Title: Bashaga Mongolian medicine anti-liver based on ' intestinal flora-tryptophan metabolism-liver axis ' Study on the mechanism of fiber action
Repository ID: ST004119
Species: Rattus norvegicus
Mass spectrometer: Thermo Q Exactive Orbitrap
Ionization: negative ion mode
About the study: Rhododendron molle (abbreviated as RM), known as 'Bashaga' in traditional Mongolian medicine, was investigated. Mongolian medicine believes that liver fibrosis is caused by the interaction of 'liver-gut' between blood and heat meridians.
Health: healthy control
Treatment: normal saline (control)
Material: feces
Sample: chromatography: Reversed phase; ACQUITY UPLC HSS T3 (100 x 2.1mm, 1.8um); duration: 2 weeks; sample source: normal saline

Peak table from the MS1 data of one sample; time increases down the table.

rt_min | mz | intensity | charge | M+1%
0.09 | 343.8366 | 6.0e4 | - | -
0.12 | 146.9224 | 2.0e5 | - | -
0.20 | 284.9013 | 2.4e4 | - | -
0.20 | 351.8329 | 1.9e4 | - | -
0.23 | 121.9034 | 1.3e4 | - | -
0.27 | 145.8612 | 1.8e4 | - | -
0.27 | 348.8107 | 1.5e4 | - | -
0.27 | 335.8058 | 1.1e4 | - | -
0.31 | 159.8859 | 1.3e4 | - | -
0.31 | 292.8964 | 1.3e4 | - | -
0.34 | 207.9028 | 1.8e4 | - | -
0.38 | 226.9088 | 7.9e4 | - | -
0.38 | 182.9186 | 4.8e4 | - | -
0.38 | 365.8493 | 2.1e4 | - | -
0.38 | 395.7921 | 2.1e4 | - | -
0.38 | 313.8126 | 1.1e4 | - | -
0.41 | 160.8670 | 2.1e4 | - | -
0.41 | 534.7651 | 8.5e3 | - | -
0.45 | 424.7833 | 2.1e4 | - | -
0.45 | 298.7335 | 1.2e4 | - | -
0.49 | 157.9303 | 1.9e4 | - | -
0.49 | 212.8785 | 1.6e4 | - | -
0.56 | 184.8812 | 2.5e4 | - | -
0.56 | 171.8910 | 2.3e4 | - | -
0.56 | 191.9314 | 2.1e4 | - | -
0.56 | 186.9332 | 1.9e4 | - | -
0.59 | 186.8628 | 2.0e4 | - | -
0.59 | 149.0233 | 1.7e4 | - | -
0.63 | 375.8435 | 1.7e4 | - | -
0.63 | 334.8431 | 1.5e4 | - | -
0.63 | 453.7862 | 1.2e4 | - | -
0.63 | 200.9125 | 1.2e4 | - | -
0.63 | 164.0343 | 1.2e4 | - | -
0.63 | 248.8437 | 1.2e4 | - | -
0.63 | 224.8209 | 1.1e4 | - | -
0.67 | 339.8768 | 1.8e4 | - | -
0.67 | 135.0441 | 1.8e4 | - | -
0.67 | 205.9226 | 1.4e4 | - | -
0.67 | 447.8134 | 1.4e4 | - | -
0.67 | 210.8204 | 1.3e4 | - | -
0.67 | 250.8916 | 1.2e4 | - | -
0.67 | 137.8907 | 1.1e4 | - | -
0.70 | 193.9100 | 2.2e4 | - | -
0.70 | 206.9721 | 1.8e4 | - | -
0.70 | 215.8862 | 1.6e4 | - | -
0.70 | 128.0090 | 1.6e4 | - | -
0.74 | 244.8966 | 7.0e4 | - | -
0.74 | 308.8640 | 2.2e4 | - | -
0.74 | 159.9357 | 1.6e4 | - | -
0.74 | 244.9030 | 1.5e4 | - | -
0.74 | 177.9401 | 9.1e3 | - | -
0.78 | 307.8559 | 2.3e5 | - | -
0.78 | 297.8271 | 5.5e4 | - | -
0.78 | 249.8918 | 5.5e4 | - | -
0.78 | 350.8581 | 3.2e4 | - | -
0.78 | 134.0461 | 2.4e4 | - | -
0.78 | 279.8611 | 2.1e4 | - | -
0.78 | 299.8265 | 2.1e4 | - | -
0.78 | 267.8486 | 2.0e4 | - | -
0.78 | 327.8546 | 1.7e4 | - | -
0.78 | 241.8922 | 1.6e4 | - | -
0.78 | 349.7852 | 1.5e4 | - | -
0.81 | 324.8461 | 1.3e5 | - | -
0.81 | 216.8805 | 7.9e4 | - | -
0.81 | 245.9031 | 4.5e4 | - | -
0.81 | 180.9181 | 4.0e4 | - | -
0.81 | 305.8405 | 3.7e4 | - | -
0.81 | 138.9058 | 2.0e4 | - | -
0.81 | 322.8509 | 1.9e4 | - | -
0.81 | 500.7836 | 8.6e3 | - | -
0.85 | 263.8888 | 1.7e4 | - | -
0.85 | 162.8776 | 1.4e4 | - | -
0.85 | 196.9207 | 1.3e4 | - | -
0.88 | 247.8923 | 1.9e5 | - | -
0.88 | 102.9475 | 1.1e5 | - | -
0.88 | 197.9058 | 3.8e4 | - | -
0.88 | 349.8669 | 2.2e4 | - | -
0.88 | 196.8940 | 1.0e4 | - | -
0.88 | 281.8549 | 9.0e3 | - | -
0.95 | 292.8962 | 3.3e5 | - | -
0.95 | 136.8905 | 2.8e5 | - | -
0.95 | 320.8861 | 7.5e4 | - | -
0.99 | 230.9084 | 3.0e5 | - | -
0.99 | 316.8942 | 2.8e5 | - | -
0.99 | 293.9042 | 1.0e5 | - | -
0.99 | 178.9482 | 6.7e4 | - | -
0.99 | 260.9181 | 3.5e4 | - | -
1.02 | 270.9433 | 4.4e5 | - | -
1.02 | 281.9173 | 3.8e5 | - | -
1.02 | 164.9630 | 3.6e5 | - | -
1.02 | 375.9345 | 3.5e5 | - | -
1.02 | 280.9416 | 3.5e5 | - | -
1.02 | 491.9136 | 3.4e5 | - | -
1.02 | 322.9168 | 3.1e5 | - | -
1.02 | 420.8902 | 2.9e5 | - | -
1.02 | 344.8888 | 2.9e5 | - | -
1.02 | 266.9248 | 2.4e5 | - | -
1.02 | 256.9637 | 2.4e5 | - | -
1.02 | 307.9242 | 2.2e5 | - | -
1.02 | 292.9295 | 2.1e5 | - | -
